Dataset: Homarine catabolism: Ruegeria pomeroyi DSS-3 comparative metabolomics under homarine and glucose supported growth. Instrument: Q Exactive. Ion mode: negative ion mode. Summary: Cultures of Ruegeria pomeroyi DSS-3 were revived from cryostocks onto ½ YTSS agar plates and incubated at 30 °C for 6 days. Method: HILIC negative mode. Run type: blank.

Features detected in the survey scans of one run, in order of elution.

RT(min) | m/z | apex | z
0.09 | 159.067 | 3.4e5 | -
0.09 | 99.055 | 3.4e5 | -
0.09 | 96.055 | 3.0e5 | -
0.09 | 129.055 | 2.9e5 | -
0.09 | 99.007 | 2.0e5 | -
0.09 | 113.023 | 2.0e5 | -
0.09 | 124.015 | 1.9e5 | -
0.09 | 89.023 | 1.9e5 | -
0.09 | 124.087 | 1.2e5 | -
0.09 | 154.025 | 1.1e5 | -
0.09 | 129.018 | 1.1e5 | -
0.09 | 143.070 | 9.1e4 | -
0.09 | 71.024 | 9.0e4 | -
0.09 | 146.024 | 7.8e4 | -
0.09 | 155.070 | 6.7e4 | -
0.09 | 137.023 | 5.8e4 | -
0.13 | 112.014 | 2.1e5 | -
0.13 | 61.115 | 1.7e5 | -
0.13 | 299.259 | 1.4e5 | -
0.13 | 63.991 | 1.2e5 | -
0.13 | 128.009 | 1.0e5 | -
0.13 | 171.102 | 7.5e4 | -
0.13 | 165.019 | 6.7e4 | -
0.13 | 157.086 | 4.4e4 | -
0.14 | 61.001 | 2.6e5 | -
0.14 | 115.002 | 1.4e5 | -
0.14 | 199.170 | 1.2e5 | -
0.14 | 61.015 | 6.7e4 | -
0.18 | 61.017 | 9.9e4 | -
0.18 | 76.011 | 4.6e4 | -
0.21 | 186.078 | 1.6e5 | -
0.21 | 173.082 | 1.1e5 | -
0.21 | 134.071 | 1.0e5 | -
0.21 | 116.024 | 8.0e4 | -
0.21 | 184.062 | 6.2e4 | -
0.21 | 216.089 | 5.7e4 | -
0.21 | 160.051 | 5.1e4 | -
0.21 | 120.019 | 5.0e4 | -
0.21 | 135.055 | 5.0e4 | -
0.21 | 140.045 | 4.1e4 | -
0.21 | 118.003 | 4.1e4 | -
0.21 | 110.043 | 3.9e4 | -
0.23 | 116.958 | 3.2e4 | -
0.24 | 159.067 | 2.0e5 | -
0.24 | 162.078 | 6.6e4 | -
0.24 | 107.037 | 6.4e4 | -
0.24 | 200.093 | 5.8e4 | -
0.24 | 160.062 | 5.5e4 | -
0.24 | 202.073 | 5.0e4 | -
0.24 | 146.035 | 4.5e4 | -
0.24 | 183.067 | 4.4e4 | -
0.24 | 191.093 | 4.3e4 | -
0.24 | 148.062 | 3.7e4 | -
0.24 | 92.032 | 3.7e4 | -
0.24 | 94.040 | 3.6e4 | -
0.24 | 134.059 | 3.5e4 | -
0.24 | 122.071 | 3.0e4 | -
0.28 | 213.073 | 8.2e4 | -
0.28 | 150.030 | 4.6e4 | -
0.28 | 225.089 | 3.8e4 | -
0.28 | 117.091 | 3.4e4 | -
0.38 | 146.965 | 7.6e4 | -
0.38 | 227.486 | 3.3e4 | -
0.39 | 117.927 | 1.1e5 | -
0.39 | 61.026 | 3.8e4 | -
0.41 | 88.039 | 6.4e4 | -
0.41 | 190.073 | 4.8e4 | -
0.41 | 123.901 | 3.6e4 | -
0.41 | 183.067 | 3.6e4 | -
0.41 | 201.077 | 3.2e4 | -
0.41 | 204.089 | 3.0e4 | -
0.46 | 92.049 | 8.4e4 | -
0.46 | 204.913 | 3.7e4 | -
0.46 | 119.024 | 3.5e4 | -
0.48 | 122.966 | 5.0e4 | -
0.48 | 139.974 | 3.2e4 | -
0.49 | 107.037 | 4.5e4 | -
0.49 | 202.073 | 4.4e4 | -
0.49 | 151.062 | 3.9e4 | -
0.49 | 227.476 | 3.7e4 | -
0.49 | 104.024 | 3.7e4 | -
0.49 | 79.029 | 3.6e4 | -
0.49 | 228.069 | 3.0e4 | -
0.51 | 61.017 | 8.7e4 | -
0.51 | 474.286 | 3.8e4 | -
0.53 | 61.003 | 4.4e4 | -
0.53 | 116.958 | 2.9e4 | -
0.54 | 87.044 | 1.9e5 | -
0.54 | 206.162 | 4.5e4 | -
0.54 | 215.009 | 3.3e4 | -
0.54 | 134.046 | 3.0e4 | -
0.59 | 227.469 | 3.2e4 | -
0.61 | 84.044 | 3.2e4 | -
0.62 | 107.043 | 1.8e5 | -
0.64 | 66.008 | 1.3e5 | -
0.64 | 221.154 | 9.4e4 | -
0.64 | 108.019 | 8.9e4 | -
0.64 | 123.066 | 6.4e4 | -
0.64 | 98.035 | 5.5e4 | -
0.64 | 164.046 | 4.8e4 | -
